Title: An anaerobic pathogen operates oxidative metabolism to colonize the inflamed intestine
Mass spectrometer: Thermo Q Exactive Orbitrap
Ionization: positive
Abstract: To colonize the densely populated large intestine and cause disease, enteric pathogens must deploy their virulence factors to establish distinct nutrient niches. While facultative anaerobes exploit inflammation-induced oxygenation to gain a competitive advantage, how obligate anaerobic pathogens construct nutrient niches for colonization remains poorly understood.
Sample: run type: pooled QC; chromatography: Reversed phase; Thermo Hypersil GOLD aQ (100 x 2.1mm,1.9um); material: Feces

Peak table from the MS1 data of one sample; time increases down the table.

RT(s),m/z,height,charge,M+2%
167,173.1304,5.3e6,1,-
167,85.0846,1.5e6,-,-
168,120.0808,3.9e6,-,-
168,231.1340,2.2e6,1,-
168,167.0897,1.1e6,-,-
169,103.0543,2.3e6,-,-
169,100.0758,1.5e6,-,-
170,154.0499,1.8e6,1,-
170,272.1239,9.3e5,1,-
170,166.0815,1.1e6,-,-
170,98.5122,9.5e5,-,-
170,100.0758,1.5e6,-,-
170,334.1606,3.1e6,1,2
170,131.0492,1.4e6,-,-
171,188.0682,1.5e6,1,-
171,149.0598,1.1e6,1,-
171,107.0491,8.3e5,1,-
171,331.1650,1.7e6,1,-
171,375.1872,9.6e5,1,-
172,103.0543,5.2e6,1,-
172,113.9637,7.8e5,-,-
173,263.1172,8.3e5,1,-
174,121.0842,2.0e6,-,-
174,231.1452,1.5e6,-,-
175,260.0918,1.1e6,1,-
176,187.1442,2.0e6,2,-
176,373.2808,9.3e5,1,-
179,118.0862,2.1e6,-,-
179,318.1660,9.4e5,1,-
180,311.1237,1.2e6,1,-
181,324.1715,9.4e5,2,-
182,118.0862,2.2e6,-,-
182,98.5122,9.0e5,-,-
183,200.0919,2.0e6,1,-
183,213.1235,9.8e5,1,-
184,279.0976,1.6e6,-,-
184,100.0759,1.2e6,1,-
184,160.0969,8.4e5,-,-
184,425.2394,3.6e6,1,3
185,187.1443,1.5e6,2,-
187,315.1702,1.5e6,1,-
187,219.1341,5.6e6,1,1
188,336.1553,1.1e6,1,-
192,295.1289,2.0e6,1,-
194,227.1027,2.4e6,-,-
195,118.0862,2.2e6,-,-
195,304.1503,1.0e6,1,-
195,271.1288,1.0e6,1,-
196,227.1027,3.7e6,1,-
197,260.1605,2.6e6,1,-
197,246.1449,2.4e6,-,-
197,331.1975,1.8e6,1,-
198,249.1268,9.8e5,1,-
198,398.1415,4.5e6,1,2
199,267.1469,8.9e5,2,-
199,302.1766,1.5e6,2,-
199,486.2466,8.8e5,3,-
199,425.2393,2.2e6,1,3
199,281.1496,1.4e6,1,-
200,362.1557,3.4e6,1,2
201,439.6767,1.4e6,2,-
202,294.1813,2.1e6,-,-
202,363.1410,9.2e5,1,-
203,118.0862,2.1e6,-,-
204,217.1048,1.2e6,1,-
204,212.1493,1.7e6,1,-
205,242.0999,2.7e6,1,-
205,367.2050,2.8e6,1,4
205,461.2105,1.9e6,1,4
205,196.0970,9.3e5,1,-
206,384.1149,1.2e6,1,-
207,316.1867,7.8e5,1,7
208,312.1303,4.9e6,1,-
209,158.0813,8.4e5,1,-
209,368.1453,9.3e5,1,-
210,281.1497,5.7e6,-,-
211,282.1530,9.6e5,-,-
212,304.1504,2.8e6,1,-
212,118.0862,2.3e6,-,-
213,189.1235,8.7e6,1,1
213,219.1341,4.8e6,1,1
215,247.1290,1.5e6,1,-
215,243.1341,8.1e5,1,-
215,261.1447,4.0e6,1,-
216,362.1558,8.7e5,1,-
216,259.1710,1.1e6,2,-
216,492.1840,1.0e6,1,4
216,118.0862,2.0e6,-,-
217,246.1450,1.8e6,-,-
217,341.1572,9.3e5,1,-
217,98.5123,8.4e5,-,-
218,246.1450,2.5e6,1,-
219,187.1443,2.2e6,2,-
219,284.1242,9.0e5,1,-
219,290.1711,1.5e6,1,-
219,373.2810,9.8e5,1,-
221,217.0644,1.2e6,1,5
222,237.1235,2.8e6,1,-
222,228.0690,2.8e6,1,5
222,98.5123,8.0e5,-,-
223,260.1606,2.5e6,1,-
223,279.1340,2.8e6,1,-
225,237.1599,1.4e6,1,-
225,223.1079,1.4e6,1,-
227,238.0936,1.7e6,1,-
227,356.1201,2.2e6,1,2
227,118.0862,2.0e6,-,-
227,274.1761,1.1e6,1,-
227,307.1653,2.1e6,1,-
229,249.1269,1.8e6,1,5
231,98.5122,8.6e5,-,-
231,247.1289,3.4e6,1,1
231,307.1401,1.7e6,1,-
231,523.2912,4.3e6,2,-
232,349.1964,3.6e6,3,-
232,376.1714,3.0e6,1,-
233,203.1392,7.2e6,1,-
233,118.0862,2.2e6,-,-
234,229.1548,7.7e6,1,1
234,233.1497,3.2e6,1,-
235,338.1709,1.3e6,1,-
235,300.1918,7.9e5,1,-
235,146.0601,3.3e6,1,7
236,208.0606,1.4e6,-,-
236,218.1024,3.8e6,1,-
236,216.1021,1.2e6,1,-
236,265.6685,1.3e6,2,-
236,242.1863,8.8e5,1,-
237,98.5122,8.0e5,-,-
238,455.1629,1.3e6,1,10
239,491.1986,8.5e5,1,-
239,315.1663,1.2e6,1,-
239,318.1661,7.9e5,-,-
240,401.2871,8.1e5,1,-
241,247.1289,4.0e6,1,-
241,201.1473,1.6e6,2,-
242,354.1515,1.5e6,1,8
244,243.1340,1.3e6,1,-
245,261.1446,6.4e6,1,1
245,102.0915,8.6e5,1,-
245,376.1714,7.9e5,1,-
245,368.2292,2.0e6,1,-
245,255.1340,1.5e6,1,-
246,364.2229,8.1e5,1,-
247,299.1238,9.1e5,1,-
247,258.1688,1.5e6,2,-
248,304.1503,1.0e6,1,-
248,118.0862,1.9e6,-,-
248,430.1756,9.5e5,1,-
249,345.1306,2.1e6,1,-
249,387.1874,1.1e6,1,-
249,232.1545,6.9e6,1,1
250,513.3398,1.6e6,1,4
251,257.1735,1.6e6,1,-
252,362.1558,2.9e6,1,2
252,417.2457,1.9e6,1,2
252,397.2139,1.2e6,2,-
252,389.6901,9.5e5,2,-
252,348.1766,2.9e6,1,2
253,364.2230,1.3e6,1,-
253,270.1925,1.2e6,1,-
254,318.1661,2.8e6,1,-
254,118.0862,1.8e6,-,-
254,332.1816,8.7e5,1,-
255,118.0862,1.9e6,-,-
255,222.0875,1.6e6,1,-
257,308.1969,2.2e6,1,-
257,85.0848,1.5e6,-,-
257,406.2086,1.1e6,1,-
257,325.1395,2.5e6,1,-
258,270.1337,6.7e6,1,1
258,118.0862,1.9e6,-,-
259,204.1365,1.6e6,2,-
259,102.0915,1.1e6,1,-
260,118.0862,1.8e6,-,-
262,118.0862,1.7e6,-,-
262,270.1925,2.6e6,1,-
262,206.0450,1.3e6,1,-
264,304.1504,2.4e6,1,-
264,345.2133,1.2e6,1,-
264,532.2880,2.8e6,1,4
264,266.6476,2.9e6,2,-
266,435.2966,8.4e5,1,-
267,253.1183,2.9e6,1,-
268,317.1819,9.5e5,-,-
269,229.1548,5.3e6,1,1
269,407.1924,8.7e5,1,-
269,298.0968,8.3e6,1,4
269,390.2032,1.8e6,3,-
269,331.1974,9.4e5,1,-
269,267.1703,1.6e6,1,-
269,584.8014,9.2e5,2,-
270,337.1981,1.4e6,1,-
271,362.1556,5.6e6,1,2
271,208.1160,9.4e5,-,-
272,280.1292,1.8e6,1,-
272,205.0972,1.4e6,-,-
272,397.2189,8.1e6,3,-
272,595.3248,4.9e6,2,-
273,209.1223,8.8e5,1,-
273,98.5122,8.0e5,-,-
273,151.0391,8.8e5,1,-
273,118.0862,2.0e6,-,-
273,304.1866,1.8e6,1,-
273,226.0710,1.4e6,1,-
273,260.0666,1.1e6,1,-
273,83.0609,7.8e5,-,-
274,191.0895,7.8e6,1,-
274,85.0846,1.6e6,-,-
274,412.2058,1.0e6,1,-
274,409.1870,9.5e5,1,-
275,265.6685,1.3e6,2,-
275,85.0846,1.5e6,-,-
275,239.1490,3.0e6,1,-
275,256.1755,2.5e6,1,-
275,189.0740,1.5e6,1,-
275,384.1765,8.6e5,1,24
276,118.0862,1.9e6,-,-
276,302.2074,9.3e5,1,-
277,247.1289,1.2e6,1,-
277,375.1874,1.8e6,1,-
277,295.1653,1.5e6,1,-
277,229.1184,8.2e5,-,-
278,456.7428,2.4e6,2,-
278,294.1448,8.4e5,1,-
278,304.8310,1.6e6,3,-
278,286.1397,9.4e5,1,-
278,249.6736,6.3e6,2,-
278,509.2761,3.8e6,1,-
278,498.3399,2.4e6,1,-
278,255.1339,9.5e5,1,-
280,366.1772,1.3e6,1,-
280,304.1504,2.7e6,1,-
280,467.2502,9.3e5,1,-
280,223.1079,2.9e6,-,-
281,599.7649,1.1e6,2,-
282,223.1079,4.5e6,1,-
283,248.0919,2.2e6,1,-
283,247.1290,6.7e6,1,1
284,146.1177,8.0e5,1,-
285,387.2966,2.3e6,1,2
285,118.0862,1.8e6,-,-
285,316.1924,1.5e6,2,-
286,147.0442,9.1e5,1,-
286,378.2057,1.3e6,1,4
286,376.1715,9.5e5,1,-
286,437.2396,3.8e6,1,3
287,190.0500,7.7e6,1,1
287,417.1980,8.9e5,1,-
287,314.1948,8.8e5,2,-
287,288.1918,1.6e6,1,-
288,261.1446,2.4e6,1,-
290,362.1558,2.4e6,1,-
290,237.1235,2.3e6,1,-
290,118.0862,1.7e6,-,-
290,338.1346,1.1e6,1,-
290,304.1755,8.3e5,1,-
291,332.1816,1.0e6,1,-
292,267.1340,1.1e6,-,-
292,263.1425,1.1e6,1,5
293,229.1548,4.7e6,1,-
294,410.1556,1.6e6,1,-
295,192.0689,2.1e6,1,5
295,281.1132,1.7e6,1,-
295,305.1706,1.3e6,1,-
296,114.0913,4.3e6,1,-
296,245.0479,1.6e6,1,4
297,114.0913,3.9e6,1,-
298,248.0918,2.1e6,1,-
298,332.1815,7.9e5,1,-
298,384.1764,3.0e6,1,2
299,295.1653,1.3e6,1,5
301,295.1399,1.1e6,1,24
302,295.1288,1.5e6,1,-
303,567.7797,1.1e6,1,-
303,378.8554,8.6e5,3,-
303,303.0950,8.9e5,1,-
303,375.1873,7.8e5,1,24
304,467.2500,1.4e6,1,4
305,118.0862,1.9e6,-,-
305,408.7323,1.3e6,2,-
305,190.0499,1.0e6,1,-
306,439.2244,3.1e6,2,-
307,483.2450,1.0e6,1,-
307,314.2073,1.0e6,1,-
307,376.1713,8.8e5,1,-
307,356.7085,1.2e6,2,-
308,301.1506,1.3e6,1,-
308,362.2072,1.1e6,1,-
308,308.5272,2.1e6,3,-
308,462.2870,1.0e6,2,-
309,425.1916,1.1e6,1,-
309,229.1184,1.9e6,1,-
309,344.1451,1.9e6,1,-
309,207.1492,1.0e6,1,-
309,336.6710,1.4e6,2,-
309,234.1336,8.2e5,1,-
310,378.2478,9.4e5,2,-
310,261.1445,4.9e6,1,1
311,207.1016,1.4e6,-,-
311,470.3337,1.4e6,1,-
311,336.2280,8.9e5,1,-
312,235.6705,2.9e6,2,-
312,346.6899,2.7e6,2,-
312,332.1815,9.4e5,1,-
312,304.1502,8.7e5,-,-
313,207.1017,3.2e6,1,-
314,85.0849,1.1e6,-,-
314,305.0768,3.5e6,1,-
314,210.1125,9.9e5,1,-
315,231.1704,6.3e6,1,1
316,624.2147,1.0e6,1,7
316,453.2094,8.4e5,2,-
317,453.2343,5.6e6,1,4
317,467.2501,9.8e5,1,-
317,435.2401,1.2e6,2,-
318,281.1496,2.2e6,1,-
318,462.2333,1.5e6,1,4
318,362.1920,8.3e5,1,-
318,263.1424,8.4e5,1,-
319,396.1402,1.2e6,1,4
320,337.1617,1.2e6,1,-
320,245.1609,9.3e5,1,-
321,281.1132,2.9e6,1,-
321,324.1553,1.7e6,1,-
321,509.7744,8.5e5,2,-
322,295.1652,1.6e6,1,4
322,265.1546,3.6e6,1,-
322,319.1513,1.5e6,1,-
324,362.1557,2.4e6,1,2
326,118.0862,1.9e6,-,-
326,263.1391,4.0e6,1,-
327,147.0441,1.1e6,1,-
327,382.2448,8.5e5,1,-
327,300.2017,1.5e6,1,-
329,614.3872,1.8e6,1,6
329,433.2294,7.9e5,1,-
329,307.6972,3.0e6,2,-
330,118.0862,1.9e6,-,-
330,349.1506,1.3e6,1,-
330,344.2054,9.9e5,2,-
332,293.6997,8.7e5,2,-
333,208.0606,1.2e6,1,-
333,288.1077,9.8e5,1,-
333,210.1126,8.5e5,1,-
334,351.2187,1.5e6,2,-
334,396.1401,1.1e6,-,-
335,505.7851,1.8e6,2,-
335,118.0862,1.8e6,-,-
335,265.1546,3.3e6,1,-
335,389.2392,9.5e5,1,-
336,488.7277,7.6e6,2,-
337,85.0847,1.1e6,-,-
339,285.1081,1.5e6,1,-
339,190.0499,8.7e5,-,-
339,286.1396,1.4e6,1,-
339,365.1376,1.0e6,1,5
339,302.5031,8.3e5,3,-
339,387.1193,8.1e5,1,-
340,230.0423,8.3e6,-,-
340,536.2930,3.6e6,2,-
341,190.0499,4.2e6,1,-
341,295.1287,3.8e6,-,-
341,439.2549,1.2e6,1,-
341,83.0609,8.7e5,-,-
341,118.0861,2.0e6,-,-
341,437.0954,7.6e6,1,3
342,263.1423,1.3e6,1,-
343,181.0495,1.4e6,-,-
343,378.1294,1.1e6,1,-
343,323.1601,7.9e5,1,-
344,198.0762,1.4e6,-,-
344,203.0315,8.1e5,1,-
344,181.0496,2.5e6,1,-
344,130.1591,2.1e6,-,-
344,316.2230,7.9e5,1,-
345,130.1591,2.7e6,1,-
347,118.0862,1.7e6,-,-
349,118.0862,1.7e6,-,-
349,247.1078,1.6e6,-,-
350,310.1471,6.0e6,1,4
350,254.1023,1.5e6,1,-
351,118.0862,1.7e6,-,-
352,245.1860,7.5e6,1,1
352,263.1027,8.2e5,1,-
352,279.1452,8.0e5,1,-
354,341.6978,1.2e6,2,-
354,570.3247,1.1e6,1,-
355,448.2191,2.1e6,1,4
355,222.0762,1.2e6,1,-
355,147.0441,9.5e5,1,-
355,118.0862,1.7e6,-,-
356,118.0862,1.6e6,-,-
357,316.2231,1.2e6,1,-
359,586.2892,1.4e6,2,-
359,391.1951,1.1e6,3,-
359,433.7220,1.0e6,2,-
359,422.7573,1.6e6,2,-
359,467.2502,1.3e6,1,7
360,504.7353,1.1e6,1,-
